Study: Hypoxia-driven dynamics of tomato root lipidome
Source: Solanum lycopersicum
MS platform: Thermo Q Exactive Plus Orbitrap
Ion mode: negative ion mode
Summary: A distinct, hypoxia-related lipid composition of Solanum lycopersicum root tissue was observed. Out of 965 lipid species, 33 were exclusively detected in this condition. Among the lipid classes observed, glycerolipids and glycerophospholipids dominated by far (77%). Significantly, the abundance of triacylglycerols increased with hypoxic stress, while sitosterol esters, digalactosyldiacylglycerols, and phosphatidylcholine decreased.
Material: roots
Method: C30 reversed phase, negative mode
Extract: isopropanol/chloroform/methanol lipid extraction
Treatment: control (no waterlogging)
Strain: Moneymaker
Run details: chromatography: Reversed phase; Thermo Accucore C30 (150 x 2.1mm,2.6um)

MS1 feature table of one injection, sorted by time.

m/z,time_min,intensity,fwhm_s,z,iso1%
115.9150,21.15,7.4e4,12,-,-
158.9898,21.16,8.0e4,22,-,-
113.9875,21.19,5.9e5,23,-,-
113.0231,21.19,2.1e5,5,-,-
710.6308,21.19,1.8e5,9,1,43
778.6182,21.19,1.2e5,7,1,45
159.0393,21.19,8.2e4,20,-,-
129.0180,21.19,7.3e4,360,-,-
134.8934,21.20,4.2e5,12,-,-
571.5097,21.20,3.6e5,11,1,44
115.9598,21.20,8.7e4,19,1,13
218.8775,21.20,8.7e4,17,-,-
214.9088,21.20,8.5e4,18,-,-
176.9123,21.20,7.0e4,10,-,-
112.9883,21.21,2.1e5,479,-,-
220.8770,21.21,1.5e5,18,-,-
148.9177,21.21,9.9e4,232,-,-
158.9813,21.21,9.7e4,12,-,-
294.9503,21.21,8.8e4,23,-,-
224.8799,21.21,7.9e4,17,-,-
127.0388,21.21,6.7e4,8,-,-
216.8791,21.22,1.2e5,19,-,-
118.9228,21.24,3.8e5,17,-,-
130.9277,21.24,2.3e5,3,-,-
219.8781,21.24,1.4e5,17,-,-
144.9166,21.24,7.5e4,14,-,-
200.8582,21.24,3.5e5,17,-,-
222.8777,21.24,2.4e5,17,-,-
259.9007,21.24,2.4e5,17,-,-
112.9800,21.24,1.9e5,22,-,-
112.9459,21.24,1.8e5,23,-,-
134.9206,21.24,1.4e5,20,-,-
136.8904,21.24,1.3e5,20,-,-
256.9063,21.24,1.1e5,17,-,-
336.8556,21.24,1.1e5,18,-,-
158.9677,21.24,1.1e5,7,-,-
115.9152,21.24,1.0e5,13,-,-
201.8584,21.24,9.9e4,14,-,-
221.8783,21.24,9.7e4,17,-,-
334.8547,21.24,9.7e4,17,-,-
101.9227,21.24,9.6e4,21,-,-
199.8504,21.24,8.4e4,17,-,-
303.8985,21.24,8.4e4,14,-,-
330.8570,21.24,7.5e4,16,-,-
160.9344,21.24,7.3e4,17,-,-
190.8876,21.24,6.8e4,18,-,-
144.8664,21.24,6.6e4,12,-,-
335.8562,21.24,6.5e4,14,-,-
101.9323,21.27,4.3e5,12,-,-
146.9207,21.27,2.7e5,17,-,-
112.9804,21.27,1.8e5,10,-,-
102.9305,21.27,1.1e5,22,-,-
158.9679,21.27,9.3e4,13,-,-
115.8796,21.27,9.3e4,11,-,-
158.9107,21.27,8.7e4,11,-,-
116.9237,21.27,8.1e4,11,-,-
333.8560,21.27,8.0e4,17,-,-
127.0387,21.27,7.7e4,6,-,-
144.9168,21.27,6.7e4,13,-,-
854.6187,21.29,1.7e5,12,-,-
112.9446,21.29,1.3e5,8,-,-
808.6292,21.29,1.1e5,12,1,67
741.6450,21.29,9.1e4,7,-,-
888.6704,21.34,1.2e5,10,1,57
843.6358,21.39,5.2e5,8,1,54
113.9248,21.39,3.3e5,4,-,-
977.7410,21.40,9.2e4,8,-,-
815.6275,21.41,9.6e4,8,-,-
117.9351,21.43,5.1e5,2,-,-
130.9277,21.43,1.3e5,4,-,-
814.6243,21.44,4.3e5,10,-,-
976.7378,21.44,1.5e5,9,-,-
740.6415,21.45,1.6e5,19,-,-
112.9802,21.46,1.8e5,13,-,-
158.9675,21.47,9.8e4,8,-,-
855.6214,21.47,8.2e4,19,1,41
117.9177,21.48,3.0e5,3,-,-
134.8933,21.50,4.6e5,6,-,-
116.9232,21.50,6.7e4,4,-,-
112.9804,21.52,1.8e5,16,-,-
495.4784,21.52,8.0e4,8,1,30
333.8560,21.52,6.7e4,24,-,-
303.8985,21.52,6.5e4,10,-,-
160.9173,21.53,3.3e5,7,-,-
256.9063,21.55,8.9e4,23,-,-
142.9278,21.57,5.4e5,4,-,-
113.0228,21.57,2.1e5,11,-,-
259.9006,21.57,2.0e5,23,-,-
146.9265,21.57,1.3e5,26,-,-
115.9152,21.57,1.1e5,8,-,-
115.9593,21.57,1.0e5,11,-,-
158.9677,21.57,9.3e4,8,-,-
144.9163,21.57,7.5e4,15,-,-
144.9783,21.57,6.5e4,11,-,-
199.8503,21.57,6.5e4,11,-,-
134.8934,21.58,5.8e5,11,-,-
114.9327,21.58,4.3e5,27,-,-
810.5562,21.58,2.2e5,6,1,51
136.8904,21.58,2.0e5,22,-,-
201.8584,21.58,8.3e4,22,-,-
159.0390,21.58,8.2e4,16,-,-
727.6211,21.58,7.9e4,7,1,63
135.8936,21.58,7.3e4,13,-,-
149.9357,21.59,5.5e5,57,-,-
118.9228,21.59,4.1e5,19,-,-
916.7101,21.59,1.6e5,13,1,68
664.6233,21.62,1.2e5,8,1,47
115.8784,21.62,8.9e4,9,-,-
144.8650,21.62,6.6e4,13,-,-
130.9277,21.63,2.5e5,11,-,-
146.9206,21.63,2.3e5,24,-,-
112.9446,21.63,1.4e5,12,-,-
118.9315,21.63,8.1e4,23,-,-
827.6142,21.63,7.8e4,9,-,-
823.6175,21.63,6.6e4,5,-,-
127.0387,21.63,6.5e4,8,-,-
145.0495,21.63,1.8e5,126,-,-
117.9177,21.65,4.2e5,23,-,-
100.9245,21.65,3.3e5,17,-,-
115.8794,21.65,1.1e5,4,-,-
115.9603,21.65,8.9e4,12,-,-
144.9282,21.65,8.1e4,26,-,-
116.9237,21.65,6.9e4,23,-,-
160.9173,21.66,4.0e5,15,-,-
112.9457,21.66,1.6e5,4,-,-
112.9808,21.68,1.6e5,4,-,-
115.9159,21.68,9.8e4,14,-,-
898.6545,21.69,2.1e5,9,1,55
159.0404,21.69,7.5e4,10,-,-
113.0237,21.70,1.4e5,6,-,-
869.6513,21.70,8.0e4,9,1,66
728.6427,21.71,7.3e4,8,1,56
130.9277,21.73,2.2e5,6,-,-
881.6515,21.74,3.5e5,8,1,58
214.9087,21.75,7.2e4,24,-,-
134.8934,21.77,4.1e5,10,-,-
200.8582,21.78,3.2e5,24,-,-
138.0184,21.78,1.6e5,208,-,-
121.0281,21.78,1.6e5,461,1,11
115.9152,21.79,1.1e5,22,-,-
115.9227,21.79,9.3e4,27,-,-
159.0386,21.79,8.4e4,8,-,-
334.8548,21.79,7.6e4,15,-,-
144.9169,21.79,7.3e4,24,-,-
336.8557,21.80,1.1e5,16,1,13
115.9591,21.80,8.2e4,8,-,-
100.9245,21.82,2.6e5,4,-,-
274.8958,21.82,8.7e4,22,-,-
113.0227,21.85,2.1e5,7,-,-
854.6187,21.85,1.0e5,8,1,54
112.9448,21.86,1.9e5,4,-,-
112.9802,21.86,1.8e5,11,-,-
740.6414,21.87,1.1e5,10,1,53
800.6178,21.88,1.7e5,9,1,51
113.0232,21.89,2.2e5,3,-,-
808.6289,21.89,1.2e5,8,1,50
149.9357,21.92,5.6e5,10,-,-
231.9314,21.92,2.4e5,108,-,-
146.9223,21.92,1.8e5,33,-,-
248.9603,21.92,1.6e5,36,1,10
158.9897,21.92,1.1e5,16,-,-
180.9723,21.92,7.1e4,45,-,-
101.6335,21.92,7.0e4,8,-,-
103.0386,21.93,1.3e5,135,-,-
299.9191,22.01,7.2e4,35,-,-
158.9898,22.06,9.5e4,13,-,-
112.9809,22.08,2.0e5,14,-,-
113.0237,22.08,1.6e5,6,-,-
113.0228,22.09,2.3e5,5,-,-
112.9459,22.13,1.7e5,8,-,-
115.9150,22.13,1.0e5,14,-,-
826.6325,22.13,9.7e4,11,-,-
158.9096,22.13,9.0e4,17,-,-
895.6672,22.14,1.0e5,8,1,58
158.9674,22.14,9.6e4,14,-,-
158.9809,22.14,8.5e4,13,-,-
342.8550,22.14,7.7e4,54,-,-
144.9162,22.15,7.2e4,13,-,-
694.6357,22.17,1.8e5,7,1,57
115.9602,22.17,1.0e5,4,-,-
585.5255,22.17,1.0e5,11,-,-
115.8800,22.17,8.5e4,8,-,-
158.9112,22.17,8.0e4,8,-,-
214.9087,22.17,7.4e4,18,-,-
144.9794,22.17,7.2e4,4,-,-
127.0387,22.17,7.2e4,8,-,-
256.9062,22.18,1.3e5,13,-,-
158.9691,22.18,8.6e4,8,-,-
160.9900,22.18,7.8e4,17,-,-
146.9265,22.20,1.2e5,17,-,-
162.8924,22.20,7.8e4,51,-,-
930.7255,22.20,7.7e4,8,1,70
222.8778,22.21,2.7e5,50,-,-
220.8770,22.21,1.7e5,49,-,-
219.8782,22.21,1.5e5,20,-,-
115.9236,22.21,1.2e5,17,-,-
224.8799,22.21,1.1e5,49,-,-
201.8584,22.21,1.0e5,13,-,-
102.9305,22.21,9.8e4,11,-,-
218.8774,22.21,9.5e4,49,-,-
158.9814,22.21,9.4e4,9,-,-
294.9504,22.21,9.3e4,19,-,-
144.9282,22.21,8.6e4,15,-,-
274.8958,22.21,7.6e4,18,-,-
128.9273,22.21,7.0e4,16,-,-
335.8561,22.21,7.0e4,10,-,-
114.9327,22.23,4.7e5,18,-,-
117.9177,22.23,4.3e5,15,-,-
200.8582,22.23,3.9e5,16,-,-
118.9351,22.23,1.5e5,13,-,-
115.9593,22.23,1.2e5,7,-,-
336.8557,22.23,1.1e5,17,-,-
159.0393,22.23,9.6e4,10,-,-
101.9227,22.23,9.5e4,19,-,-
115.9228,22.23,8.6e4,17,-,-
221.8783,22.23,8.3e4,50,-,-
330.8569,22.23,7.3e4,15,-,-
160.9344,22.23,7.1e4,20,-,-
260.8990,22.23,6.8e4,10,-,-
142.9278,22.25,5.8e5,15,-,-
134.8934,22.25,5.3e5,15,-,-
160.9173,22.25,4.2e5,4,-,-
100.9245,22.25,3.1e5,19,-,-
213.9102,22.25,3.1e5,18,1,10
130.9277,22.25,2.7e5,19,-,-
259.9006,22.25,2.5e5,15,-,-
131.9144,22.25,2.5e5,15,-,-
136.8904,22.25,1.6e5,15,-,-
134.9206,22.25,1.5e5,18,-,-
115.9151,22.25,1.1e5,10,-,-
158.9678,22.25,9.6e4,10,-,-
333.8560,22.25,8.8e4,15,-,-
334.8547,22.25,8.6e4,17,-,-
190.8876,22.25,7.9e4,20,-,-
199.8505,22.25,7.7e4,14,1,21
100.9446,22.25,6.5e4,6,-,-
724.6466,22.26,5.2e5,6,1,44
838.6299,22.26,3.8e5,7,1,47
792.6339,22.26,1.8e5,5,1,53
112.9448,22.26,1.4e5,11,-,-
216.8791,22.26,1.4e5,51,-,-
115.8790,22.26,1.1e5,17,-,-
271.0161,22.26,8.4e4,52,-,-
113.0231,22.31,1.7e5,7,-,-
228.9054,22.34,1.9e5,26,-,-
100.9322,22.38,2.6e5,2,-,-
860.6610,22.38,1.2e5,9,-,-
112.9805,22.45,7.0e4,5,-,-
898.6993,22.45,7.3e4,9,1,66
883.6671,22.46,2.6e5,9,1,61
113.9875,22.48,2.4e5,5,-,-
113.0232,22.48,1.1e5,5,-,-
975.5630,22.53,8.9e4,9,1,59
112.9799,22.54,1.1e5,6,-,-
117.9177,22.55,8.4e4,6,-,-
113.9248,22.57,2.1e5,5,-,-
637.5566,22.59,9.2e4,10,1,44
712.6464,22.61,3.1e5,9,1,44
117.9177,22.61,2.6e5,6,-,-
112.9450,22.61,1.6e5,9,-,-
112.9802,22.61,1.6e5,13,-,-
780.6336,22.61,6.9e4,7,1,72
113.9248,22.64,4.6e5,4,-,-
144.9158,22.67,6.8e4,5,-,-
134.8934,22.69,5.7e5,7,-,-
117.9177,22.69,3.9e5,3,-,-
160.9173,22.69,3.3e5,7,-,-
112.9801,22.69,1.7e5,18,-,-
134.9205,22.69,1.4e5,7,-,-
158.9674,22.69,1.0e5,20,-,-
115.9149,22.69,1.0e5,5,1,15
158.9804,22.69,7.4e4,29,-,-
100.9245,22.70,2.9e5,9,-,-
113.9875,22.73,5.1e5,33,-,-
160.9728,22.73,4.6e5,28,1,4
130.9277,22.73,2.8e5,26,-,-
101.9227,22.73,1.1e5,25,-,-
118.9314,22.73,8.0e4,10,-,-
135.8936,22.73,7.6e4,23,-,-
159.9778,22.75,4.9e5,28,-,-
792.6339,22.75,4.0e5,9,1,48
838.6236,22.75,2.7e5,9,1,75
112.9459,22.75,1.6e5,6,-,-
134.9205,22.75,1.6e5,4,-,-
115.9151,22.75,1.2e5,14,-,-
317.0058,22.75,7.1e4,27,-,-
116.8863,22.75,7.1e4,12,-,-
189.9203,22.78,3.4e5,28,-,-
871.6672,22.78,9.2e4,9,1,78
101.9323,22.79,4.6e5,18,-,-
118.9255,22.79,2.9e5,25,-,-
134.9205,22.79,1.8e5,6,-,-
121.0281,22.79,1.6e5,44,-,-
160.9782,22.79,1.6e5,27,-,-
115.9236,22.79,1.3e5,25,-,-
433.3687,22.79,1.1e5,28,-,-
144.9282,22.79,9.8e4,23,-,-
260.8990,22.79,9.3e4,19,-,-
128.9273,22.79,7.8e4,18,-,-
160.8916,22.79,7.2e4,23,-,-
113.0230,22.81,2.0e5,18,-,-
162.8924,22.81,9.5e4,23,-,-
845.6509,22.81,8.5e4,8,1,50
336.8556,22.83,1.5e5,24,-,-
256.9063,22.83,1.4e5,23,-,-
159.0398,22.83,9.4e4,27,-,-
184.8889,22.83,6.5e4,24,-,-
160.9173,22.84,4.6e5,19,-,-
131.9144,22.84,2.4e5,26,-,-
136.8904,22.84,2.0e5,25,-,-
221.8783,22.84,1.1e5,25,-,-
330.8570,22.84,8.9e4,22,-,-
160.9344,22.84,7.6e4,22,-,-
144.8652,22.86,8.1e4,20,-,-
102.9305,22.88,1.2e5,25,-,-
224.8798,22.88,1.0e5,24,-,-
219.8781,22.89,1.9e5,25,-,-
199.8504,22.89,9.0e4,22,-,-
148.9379,22.89,7.0e4,103,-,-
303.8985,22.89,6.8e4,21,-,-
117.9177,22.91,4.9e5,10,-,-
200.8582,22.91,4.9e5,23,-,-
114.9327,22.91,4.8e5,25,-,-
213.9101,22.91,3.5e5,25,-,-
259.9006,22.91,2.8e5,23,-,-
222.8777,22.91,2.6e5,25,-,-
220.8770,22.91,1.8e5,24,-,-
216.8791,22.91,1.7e5,23,-,-
201.8584,22.91,1.2e5,23,-,-
160.9900,22.91,1.2e5,23,-,-
218.8774,22.91,1.1e5,22,-,-
115.9152,22.91,1.1e5,13,-,-
115.8798,22.91,1.1e5,5,-,-
333.8559,22.91,9.8e4,23,-,-
214.9087,22.91,9.6e4,25,-,-
158.9679,22.91,8.9e4,18,-,-
144.9169,22.91,8.5e4,20,-,-
158.9109,22.91,7.9e4,5,-,-
335.9123,22.91,7.9e4,14,-,-
180.9724,22.91,7.7e4,29,-,-
144.8670,22.91,7.7e4,5,-,-
119.9230,22.91,7.5e4,21,-,-
158.9898,22.91,7.1e4,18,-,-
116.9314,22.91,6.8e4,25,-,-
116.8870,22.91,6.6e4,8,-,-
118.9228,22.92,5.5e5,22,-,-
112.9804,22.92,1.6e5,17,-,-
334.8546,22.92,1.1e5,22,-,-
274.8959,22.92,1.1e5,23,-,-
341.8573,22.92,9.7e4,30,-,-
204.9398,22.92,7.7e4,11,-,-
116.9237,22.92,7.4e4,21,-,-
144.9175,22.92,6.6e4,8,-,-
176.9123,22.93,7.8e4,24,-,-
814.6336,22.93,7.1e4,11,1,60
117.9236,22.95,1.4e5,25,-,-
145.9300,22.96,2.1e5,25,-,-
113.0235,22.96,1.7e5,10,-,-
118.9351,22.96,1.5e5,25,-,-
822.6446,22.96,1.0e5,8,1,50
115.9227,22.96,1.0e5,25,-,-
115.9588,22.96,9.6e4,21,-,-
159.0378,22.96,7.5e4,24,-,-
101.9323,22.98,4.1e5,7,1,8
754.6569,22.98,2.2e5,8,1,52
210.9158,22.98,1.7e5,25,-,-
112.9449,22.98,1.7e5,18,-,-
134.9206,22.98,1.6e5,10,-,-
112.9800,22.98,1.6e5,10,-,-
235.0847,22.98,1.2e5,275,-,-
115.8785,22.98,1.1e5,27,-,-
868.6344,22.98,9.9e4,8,1,61
190.8876,22.98,9.5e4,24,-,-
294.9503,22.98,9.2e4,28,-,-
280.8983,22.98,7.5e4,25,-,-
335.8561,22.98,6.8e4,23,-,-
928.7015,23.00,2.1e5,9,1,54
248.9603,23.00,1.8e5,27,-,-
271.0160,23.00,9.6e4,27,-,-
158.9682,23.00,8.5e4,11,-,-
115.9157,23.00,7.9e4,5,-,-
158.9690,23.00,7.8e4,5,-,-
122.0234,23.00,7.4e4,37,-,-
197.9625,23.00,6.5e4,16,-,-
763.6034,23.02,1.0e5,6,1,47
599.5410,23.02,7.2e4,10,1,50
116.9197,23.05,5.9e5,5,-,-
113.0228,23.08,1.5e5,3,-,-
148.9177,23.08,1.1e5,80,-,-
113.0230,23.16,1.1e5,3,-,-
841.6505,23.17,7.1e4,16,-,-
112.9444,23.17,7.1e4,2,-,-
840.6475,23.19,1.5e5,15,-,-
983.7323,23.19,1.0e5,9,1,57
146.9223,23.22,2.4e5,20,-,-
113.9248,23.23,1.5e5,6,-,-
112.9800,23.23,1.2e5,9,-,-
991.7457,23.23,7.2e4,7,1,58
113.9875,23.25,4.0e5,5,-,-
112.9443,23.27,9.1e4,9,-,-
